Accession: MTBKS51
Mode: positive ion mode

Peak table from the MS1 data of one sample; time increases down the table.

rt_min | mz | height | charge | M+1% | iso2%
17.39 | 368.317 | 6.4e1 | - | - | -
17.39 | 352.306 | 6.1e1 | - | - | -
17.39 | 954.620 | 5.9e1 | - | - | -
17.39 | 695.714 | 5.4e1 | - | - | -
17.39 | 527.430 | 1.6e2 | - | - | -
17.39 | 476.420 | 1.5e2 | - | - | -
17.39 | 830.660 | 7.2e1 | - | - | -
17.39 | 707.488 | 6.4e1 | - | - | -
17.39 | 402.301 | 5.5e1 | - | - | -
17.40 | 688.655 | 1.9e2 | - | - | -
17.40 | 714.629 | 1.9e2 | - | - | -
17.40 | 675.644 | 1.5e2 | - | - | -
17.40 | 702.674 | 1.2e2 | - | - | -
17.40 | 669.579 | 1.2e2 | - | - | -
17.40 | 665.671 | 1.1e2 | - | - | -
17.40 | 484.491 | 1.1e2 | - | - | -
17.40 | 716.694 | 1.0e2 | - | - | -
17.40 | 426.404 | 9.7e1 | - | - | -
17.40 | 706.703 | 9.4e1 | - | - | -
17.40 | 874.682 | 8.0e1 | - | - | -
17.40 | 818.636 | 7.9e1 | - | - | -
17.40 | 781.579 | 7.7e1 | - | - | -
17.41 | 654.583 | 1.8e2 | - | - | -
17.41 | 668.602 | 1.8e2 | - | - | -
17.41 | 511.492 | 1.6e2 | - | - | -
17.41 | 692.688 | 1.5e2 | - | - | -
17.41 | 821.590 | 1.1e2 | - | - | -
17.41 | 718.705 | 1.0e2 | - | - | -
17.41 | 398.367 | 6.9e1 | - | - | -
17.41 | 385.348 | 6.4e1 | - | - | -
17.42 | 525.516 | 1.8e2 | - | - | -
17.42 | 671.582 | 1.5e2 | - | - | -
17.42 | 777.561 | 1.4e2 | - | - | -
17.42 | 555.567 | 1.1e2 | - | - | -
17.42 | 425.377 | 1.1e2 | - | - | -
17.42 | 469.361 | 9.4e1 | - | - | -
17.42 | 432.352 | 7.7e1 | - | - | -
17.43 | 649.634 | 1.6e2 | - | - | -
17.43 | 471.372 | 1.1e2 | - | - | -
17.43 | 625.636 | 9.9e1 | - | - | -
17.43 | 738.664 | 9.6e1 | - | - | -
17.43 | 595.482 | 9.1e1 | - | - | -
17.43 | 567.462 | 9.0e1 | - | - | -
17.43 | 716.552 | 8.3e1 | - | - | -
17.43 | 542.566 | 6.9e1 | - | - | -
17.43 | 444.349 | 6.6e1 | - | - | -
17.44 | 583.481 | 1.3e2 | - | - | -
17.44 | 611.509 | 1.1e2 | - | - | -
17.44 | 774.615 | 1.0e2 | - | - | -
17.44 | 528.547 | 8.5e1 | - | - | -
17.45 | 335.280 | 1.2e2 | - | - | -
17.45 | 704.539 | 6.8e1 | - | - | -
17.45 | 838.579 | 5.7e1 | - | - | -
17.45 | 427.405 | 5.5e1 | - | - | -
17.45 | 717.701 | 5.2e1 | - | - | -
17.45 | 349.293 | 4.5e1 | - | - | -
17.45 | 553.547 | 1.9e2 | - | - | -
17.45 | 862.602 | 1.8e2 | - | - | -
17.45 | 731.439 | 1.6e2 | - | - | -
17.45 | 603.559 | 1.6e2 | - | - | -
17.45 | 659.614 | 1.3e2 | - | - | -
17.45 | 710.633 | 1.2e2 | - | - | -
17.45 | 828.502 | 1.1e2 | - | - | -
17.45 | 470.462 | 1.1e2 | - | - | -
17.45 | 486.399 | 1.1e2 | - | - | -
17.45 | 708.730 | 5.9e1 | - | - | -
17.45 | 418.341 | 5.9e1 | - | - | -
17.45 | 499.502 | 5.4e1 | - | - | -
17.46 | 623.621 | 1.8e2 | - | - | -
17.46 | 547.496 | 1.8e2 | - | - | -
17.46 | 699.600 | 1.4e2 | - | - | -
17.46 | 673.623 | 1.3e2 | - | - | -
17.46 | 514.527 | 7.6e1 | - | - | -
17.47 | 654.576 | 1.8e2 | - | - | -
17.47 | 672.634 | 1.6e2 | - | - | -
17.47 | 666.681 | 1.3e2 | - | - | -
17.47 | 437.380 | 1.2e2 | - | - | -
17.47 | 645.604 | 1.2e2 | - | - | -
17.47 | 691.687 | 1.1e2 | - | - | -
17.47 | 484.484 | 1.1e2 | - | - | -
17.47 | 734.554 | 1.1e2 | - | - | -
17.47 | 497.389 | 8.0e1 | - | - | -
17.47 | 703.682 | 7.5e1 | - | - | -
17.47 | 832.237 | 7.4e1 | - | - | -
17.47 | 719.721 | 4.8e1 | - | - | -
17.48 | 633.604 | 1.9e2 | - | - | -
17.48 | 597.503 | 1.6e2 | - | - | -
17.48 | 627.531 | 1.4e2 | - | - | -
17.48 | 395.336 | 1.4e2 | - | - | -
17.48 | 675.654 | 1.3e2 | - | - | -
17.48 | 689.530 | 1.1e2 | - | - | -
17.48 | 500.423 | 1.0e2 | - | - | -
17.48 | 380.327 | 1.0e2 | - | - | -
17.48 | 539.430 | 8.6e1 | - | - | -
17.48 | 745.593 | 8.3e1 | - | - | -
17.48 | 714.568 | 7.7e1 | - | - | -
17.48 | 444.343 | 6.7e1 | - | - | -
17.48 | 382.338 | 5.6e1 | - | - | -
17.48 | 336.291 | 5.6e1 | - | - | -
17.49 | 366.323 | 1.2e2 | - | - | -
17.49 | 448.385 | 1.1e2 | - | - | -
17.49 | 570.590 | 9.0e1 | - | - | -
17.49 | 661.488 | 8.5e1 | - | - | -
17.49 | 525.409 | 7.6e1 | - | - | -
17.49 | 567.447 | 7.6e1 | - | - | -
17.49 | 663.469 | 7.0e1 | - | - | -
17.49 | 499.511 | 6.1e1 | - | - | -
17.50 | 581.478 | 9.2e1 | - | - | -
17.50 | 639.664 | 8.2e1 | - | - | -
17.50 | 427.395 | 6.4e1 | - | - | -
17.50 | 610.527 | 1.6e2 | - | - | -
17.50 | 483.463 | 1.3e2 | - | - | -
17.50 | 144.988 | 1.2e2 | - | - | -
17.50 | 706.698 | 1.2e2 | - | - | -
17.50 | 584.605 | 1.2e2 | - | - | -
17.50 | 431.335 | 1.1e2 | - | - | -
17.50 | 694.700 | 1.0e2 | - | - | -
17.50 | 701.555 | 8.1e1 | - | - | -
17.50 | 934.711 | 6.1e1 | - | - | -
17.50 | 921.744 | 5.6e1 | - | - | -
17.50 | 369.320 | 5.6e1 | - | - | -
17.51 | 507.465 | 1.8e2 | - | - | -
17.51 | 686.651 | 1.5e2 | - | - | -
17.51 | 583.591 | 1.2e2 | - | - | -
17.51 | 733.561 | 1.1e2 | - | - | -
17.51 | 744.730 | 6.2e1 | - | - | -
17.51 | 757.608 | 6.0e1 | - | - | -
17.51 | 313.239 | 5.1e1 | - | - | -
17.52 | 407.336 | 1.6e2 | - | - | -
17.52 | 511.497 | 1.5e2 | - | - | -
17.52 | 497.478 | 1.4e2 | - | - | -
17.52 | 514.425 | 1.3e2 | - | - | -
17.52 | 429.323 | 1.1e2 | - | - | -
17.52 | 732.559 | 1.1e2 | - | - | -
17.52 | 740.656 | 1.1e2 | - | - | -
17.52 | 470.469 | 1.0e2 | - | - | -
17.52 | 672.517 | 1.0e2 | - | - | -
17.52 | 434.373 | 9.9e1 | - | - | -
17.52 | 458.373 | 7.5e1 | - | - | -
17.52 | 736.634 | 6.6e1 | - | - | -
17.53 | 515.429 | 1.7e2 | - | - | -
17.53 | 712.621 | 1.7e2 | - | - | -
17.53 | 696.613 | 1.5e2 | - | - | -
17.53 | 499.403 | 1.3e2 | - | - | -
17.53 | 655.570 | 1.2e2 | - | - | -
17.53 | 716.551 | 8.2e1 | - | - | -
17.53 | 788.610 | 7.6e1 | - | - | -
17.54 | 623.628 | 1.8e2 | - | - | -
17.54 | 613.523 | 1.7e2 | - | - | -
17.54 | 690.679 | 1.7e2 | - | - | -
17.54 | 702.682 | 1.3e2 | - | - | -
17.54 | 448.390 | 1.1e2 | - | - | -
17.54 | 446.357 | 1.0e2 | - | - | -
17.54 | 659.517 | 8.3e1 | - | - | -
17.54 | 383.338 | 8.1e1 | - | - | -
17.54 | 695.600 | 8.0e1 | - | - | -
17.54 | 719.561 | 7.9e1 | - | - | -
17.54 | 677.519 | 5.8e1 | - | - | -
17.54 | 430.334 | 5.8e1 | - | - | -
17.54 | 610.185 | 5.6e1 | - | - | -
17.55 | 688.659 | 1.8e2 | - | - | -
17.55 | 652.666 | 1.8e2 | - | - | -
17.55 | 638.657 | 1.7e2 | - | - | -
17.55 | 568.475 | 1.2e2 | - | - | -
17.55 | 425.376 | 1.2e2 | - | - | -
17.55 | 673.631 | 1.1e2 | - | - | -
17.55 | 772.606 | 8.2e1 | - | - | -
17.55 | 651.530 | 8.1e1 | - | - | -
17.55 | 737.623 | 7.6e1 | - | - | -
17.55 | 217.108 | 7.1e1 | - | - | -
17.55 | 392.310 | 6.0e1 | - | - | -
17.56 | 541.451 | 1.3e2 | - | - | -
17.56 | 583.598 | 1.2e2 | - | - | -
17.56 | 687.643 | 1.2e2 | - | - | -
17.56 | 540.439 | 9.8e1 | - | - | -
17.56 | 411.366 | 8.3e1 | - | - | -
17.56 | 920.727 | 7.5e1 | - | - | -
17.56 | 406.335 | 6.9e1 | - | - | -
17.56 | 575.530 | 1.8e2 | - | - | -
17.56 | 611.619 | 1.5e2 | - | - | -
17.56 | 514.434 | 1.4e2 | - | - | -
17.56 | 422.372 | 1.1e2 | - | - | -
17.56 | 486.396 | 9.9e1 | - | - | -
17.56 | 687.555 | 7.2e1 | - | - | -
17.56 | 352.306 | 5.5e1 | - | - | -
17.56 | 367.314 | 5.1e1 | - | - | -
17.57 | 554.462 | 1.3e2 | - | - | -
17.57 | 746.583 | 1.2e2 | - | - | -
17.57 | 659.625 | 1.2e2 | - | - | -
17.57 | 391.293 | 1.1e2 | - | - | -
17.57 | 726.647 | 1.1e2 | - | - | -
17.57 | 638.553 | 1.1e2 | - | - | -
17.57 | 704.554 | 9.4e1 | - | - | -
17.57 | 426.406 | 8.7e1 | - | - | -
17.57 | 720.718 | 8.4e1 | - | - | -
17.58 | 545.473 | 1.9e2 | - | - | -
17.58 | 525.509 | 1.8e2 | - | - | -
17.58 | 567.459 | 8.9e1 | - | - | -
17.58 | 790.611 | 8.1e1 | - | - | -
17.58 | 750.655 | 6.0e1 | - | - | -
17.58 | 734.590 | 5.5e1 | - | - | -
17.58 | 456.357 | 4.2e1 | - | - | -
17.59 | 102.130 | 1.9e2 | - | - | -
17.59 | 500.421 | 9.9e1 | - | - | -
17.59 | 523.853 | 9.8e1 | - | - | -
17.59 | 653.661 | 9.4e1 | - | - | -
17.59 | 584.610 | 9.0e1 | - | - | -
17.59 | 727.622 | 8.9e1 | - | - | -
17.59 | 442.425 | 8.2e1 | - | - | -
17.59 | 472.382 | 8.1e1 | - | - | -
17.59 | 705.693 | 6.2e1 | - | - | -
17.59 | 708.725 | 5.9e1 | - | - | -
17.59 | 717.700 | 5.1e1 | - | - | -
17.60 | 612.536 | 1.8e2 | - | - | -
17.60 | 527.428 | 1.3e2 | - | - | -
17.60 | 497.476 | 1.3e2 | - | - | -
17.60 | 713.623 | 1.0e2 | - | - | -
17.60 | 338.343 | 7.0e1 | - | - | -
17.60 | 398.361 | 6.8e1 | - | - | -
17.60 | 145.990 | 5.8e1 | - | - | -
17.61 | 776.229 | 1.9e2 | 1 | 74 | 66
17.61 | 641.558 | 1.5e2 | - | - | -
17.61 | 649.636 | 1.5e2 | - | - | -
17.61 | 555.453 | 1.3e2 | - | - | -
17.61 | 415.301 | 1.1e2 | - | - | -
17.61 | 533.362 | 8.0e1 | - | - | -
17.61 | 482.829 | 6.3e1 | - | - | -
17.61 | 629.544 | 1.7e2 | - | - | -
17.61 | 102.093 | 9.4e1 | - | - | -
17.61 | 513.517 | 7.0e1 | - | - | -
17.62 | 357.264 | 1.8e2 | - | - | -
17.62 | 571.484 | 1.8e2 | - | - | -
17.62 | 487.385 | 1.7e2 | - | - | -
17.62 | 489.344 | 1.6e2 | - | - | -
17.62 | 429.316 | 1.2e2 | - | - | -
17.62 | 555.565 | 9.9e1 | - | - | -
17.62 | 623.510 | 9.4e1 | - | - | -
17.62 | 679.691 | 9.1e1 | - | - | -
17.62 | 444.351 | 8.4e1 | - | - | -
17.62 | 730.702 | 7.8e1 | - | - | -
17.62 | 745.570 | 7.8e1 | - | - | -
17.63 | 429.323 | 1.5e2 | - | - | -
17.63 | 706.699 | 1.0e2 | - | - | -
17.63 | 679.464 | 6.2e1 | - | - | -
17.63 | 816.639 | 5.6e1 | - | - | -
17.64 | 273.172 | 1.3e2 | - | - | -
17.64 | 696.612 | 1.2e2 | - | - | -
17.64 | 689.535 | 1.2e2 | - | - | -
17.64 | 540.450 | 1.1e2 | - | - | -
17.64 | 751.515 | 6.9e1 | - | - | -
17.65 | 609.609 | 1.9e2 | - | - | -
17.65 | 595.490 | 1.3e2 | - | - | -
17.65 | 708.614 | 1.3e2 | - | - | -
17.65 | 460.377 | 9.9e1 | - | - | -
17.65 | 761.586 | 5.8e1 | - | - | -
17.66 | 661.636 | 1.4e2 | - | - | -
17.66 | 533.369 | 1.1e2 | - | - | -
17.66 | 486.403 | 1.1e2 | - | - | -
17.66 | 691.686 | 9.8e1 | - | - | -
17.66 | 691.513 | 7.0e1 | - | - | -
17.67 | 649.637 | 1.7e2 | - | - | -
17.67 | 459.356 | 1.5e2 | - | - | -
17.67 | 682.617 | 1.5e2 | - | - | -
17.67 | 637.634 | 1.5e2 | - | - | -
17.67 | 395.338 | 1.4e2 | - | - | -
17.67 | 721.489 | 1.1e2 | - | - | -
17.67 | 697.585 | 1.0e2 | - | - | -
17.67 | 587.373 | 9.5e1 | - | - | -
17.67 | 458.368 | 6.7e1 | - | - | -
17.67 | 627.547 | 1.6e2 | - | - | -
17.67 | 434.368 | 9.9e1 | - | - | -
17.67 | 661.502 | 9.8e1 | - | - | -
17.67 | 754.661 | 9.2e1 | - | - | -
17.67 | 403.306 | 5.8e1 | - | - | -
17.68 | 673.629 | 1.5e2 | - | - | -
17.68 | 663.653 | 1.4e2 | - | - | -
17.68 | 732.568 | 1.2e2 | - | - | -
17.68 | 713.611 | 1.1e2 | - | - | -
17.68 | 525.412 | 8.2e1 | - | - | -
17.68 | 432.353 | 7.8e1 | - | - | -
17.68 | 731.556 | 7.6e1 | - | - | -
17.68 | 705.703 | 6.7e1 | - | - | -
17.68 | 716.542 | 6.5e1 | - | - | -
17.68 | 486.502 | 5.4e1 | - | - | -
17.69 | 686.637 | 1.6e2 | - | - | -
17.69 | 397.346 | 1.3e2 | - | - | -
17.69 | 702.542 | 1.2e2 | - | - | -
17.69 | 625.527 | 1.2e2 | - | - | -
17.69 | 420.349 | 1.1e2 | - | - | -
17.69 | 500.414 | 1.1e2 | - | - | -
17.69 | 746.580 | 1.1e2 | - | - | -
17.69 | 663.474 | 9.9e1 | - | - | -
17.69 | 418.337 | 7.1e1 | - | - | -
17.69 | 907.730 | 5.6e1 | - | - | -
17.70 | 598.520 | 1.8e2 | - | - | -
17.70 | 582.484 | 1.3e2 | - | - | -
17.70 | 714.679 | 1.2e2 | - | - | -
17.70 | 692.697 | 1.0e2 | - | - | -
17.70 | 527.531 | 9.7e1 | - | - | -
17.70 | 391.300 | 9.2e1 | - | - | -
17.70 | 402.303 | 7.0e1 | - | - | -
17.70 | 381.331 | 6.7e1 | - | - | -
17.70 | 934.726 | 6.3e1 | - | - | -
17.70 | 385.354 | 5.9e1 | - | - | -
17.71 | 703.549 | 1.3e2 | 1 | 58 | -
17.71 | 683.586 | 1.3e2 | - | - | -
17.71 | 484.488 | 1.1e2 | - | - | -
17.71 | 425.380 | 1.0e2 | - | - | -
17.71 | 583.598 | 1.0e2 | - | - | -
17.71 | 701.675 | 6.3e1 | - | - | -
17.72 | 688.653 | 1.8e2 | - | - | -
17.72 | 690.677 | 1.8e2 | - | - | -
17.72 | 633.605 | 1.7e2 | - | - | -
17.72 | 439.396 | 1.6e2 | - | - | -
17.72 | 435.368 | 1.4e2 | - | - | -
17.72 | 569.473 | 1.4e2 | - | - | -
17.72 | 417.318 | 1.3e2 | - | - | -
17.72 | 700.660 | 1.2e2 | - | - | -
17.72 | 554.458 | 1.2e2 | - | - | -
17.72 | 448.384 | 1.2e2 | - | - | -
17.72 | 675.524 | 1.1e2 | - | - | -
17.72 | 426.398 | 9.4e1 | - | - | -
17.72 | 472.390 | 8.9e1 | - | - | -
17.72 | 653.677 | 7.9e1 | - | - | -
17.72 | 570.598 | 7.5e1 | - | - | -
17.72 | 782.682 | 5.8e1 | - | - | -
17.72 | 369.322 | 4.8e1 | - | - | -
17.72 | 599.515 | 1.8e2 | - | - | -
17.72 | 453.412 | 1.8e2 | - | - | -
17.72 | 498.404 | 1.8e2 | - | - | -
17.72 | 443.339 | 1.6e2 | - | - | -
17.72 | 617.570 | 1.4e2 | - | - | -
17.72 | 658.507 | 1.3e2 | - | - | -
17.72 | 471.370 | 1.1e2 | - | - | -
17.72 | 427.394 | 7.7e1 | - | - | -
17.72 | 772.598 | 6.9e1 | - | - | -
17.72 | 442.434 | 6.9e1 | - | - | -
17.72 | 688.540 | 6.5e1 | - | - | -
17.72 | 338.342 | 5.8e1 | - | - | -
17.72 | 684.198 | 5.0e1 | - | - | -
17.73 | 485.387 | 1.9e2 | - | - | -
17.73 | 678.675 | 1.9e2 | 1 | 57 | -
17.73 | 712.627 | 1.8e2 | - | - | -
17.73 | 473.378 | 1.8e2 | - | - | -
17.73 | 424.379 | 1.7e2 | - | - | -
17.73 | 488.414 | 1.6e2 | - | - | -
17.73 | 641.545 | 1.6e2 | - | - | -
17.73 | 423.366 | 1.4e2 | - | - | -
17.73 | 541.443 | 1.4e2 | - | - | -
17.73 | 436.390 | 1.2e2 | - | - | -
17.73 | 273.174 | 1.2e2 | - | - | -
17.73 | 625.639 | 1.1e2 | - | - | -
17.73 | 705.529 | 1.0e2 | - | - | -
17.73 | 738.637 | 9.3e1 | - | - | -
17.73 | 679.674 | 9.1e1 | - | - | -
17.73 | 694.711 | 7.9e1 | - | - | -
17.73 | 514.536 | 7.5e1 | - | - | -
17.73 | 773.615 | 6.5e1 | - | - | -
17.73 | 495.360 | 5.9e1 | - | - | -
17.74 | 409.353 | 1.8e2 | - | - | -
17.74 | 499.405 | 1.7e2 | - | - | -
17.74 | 623.621 | 1.6e2 | - | - | -
17.74 | 696.629 | 1.5e2 | - | - | -
17.74 | 511.498 | 1.5e2 | - | - | -
17.74 | 666.688 | 1.4e2 | - | - | -
17.74 | 704.698 | 1.3e2 | - | - | -
17.74 | 740.651 | 1.2e2 | - | - | -
17.74 | 446.358 | 1.1e2 | - | - | -
17.74 | 470.464 | 1.0e2 | - | - | -
17.74 | 497.385 | 1.0e2 | - | - | -
17.74 | 406.340 | 8.8e1 | - | - | -
17.74 | 745.589 | 7.9e1 | - | - | -
17.74 | 500.514 | 5.6e1 | - | - | -
17.75 | 613.528 | 1.7e2 | - | - | -
17.75 | 433.351 | 1.7e2 | - | - | -
17.75 | 434.372 | 1.2e2 | - | - | -
17.75 | 746.565 | 1.1e2 | - | - | -
17.75 | 716.698 | 1.0e2 | 1 | 59 | -
17.75 | 391.297 | 9.8e1 | - | - | -
17.75 | 412.387 | 8.6e1 | - | - | -
17.75 | 385.344 | 7.6e1 | - | - | -
17.75 | 730.713 | 7.5e1 | - | - | -
17.75 | 367.318 | 7.3e1 | - | - | -
17.75 | 788.620 | 6.6e1 | - | - | -
17.75 | 811.647 | 5.6e1 | - | - | -
17.75 | 918.727 | 5.2e1 | - | - | -
17.76 | 476.416 | 1.9e2 | - | - | -
17.76 | 672.633 | 1.7e2 | - | - | -
17.76 | 467.428 | 1.7e2 | - | - | -
17.76 | 629.554 | 1.7e2 | - | - | -
17.76 | 502.432 | 1.6e2 | - | - | -
17.76 | 527.434 | 1.6e2 | - | - | -
17.76 | 462.400 | 1.6e2 | - | - | -
17.76 | 366.322 | 1.5e2 | - | - | -
17.76 | 380.327 | 1.1e2 | - | - | -
17.76 | 616.466 | 9.9e1 | - | - | -
17.76 | 607.485 | 9.1e1 | - | - | -
17.76 | 528.548 | 8.5e1 | - | - | -
17.76 | 906.720 | 8.5e1 | - | - | -
17.76 | 714.580 | 8.2e1 | - | - | -
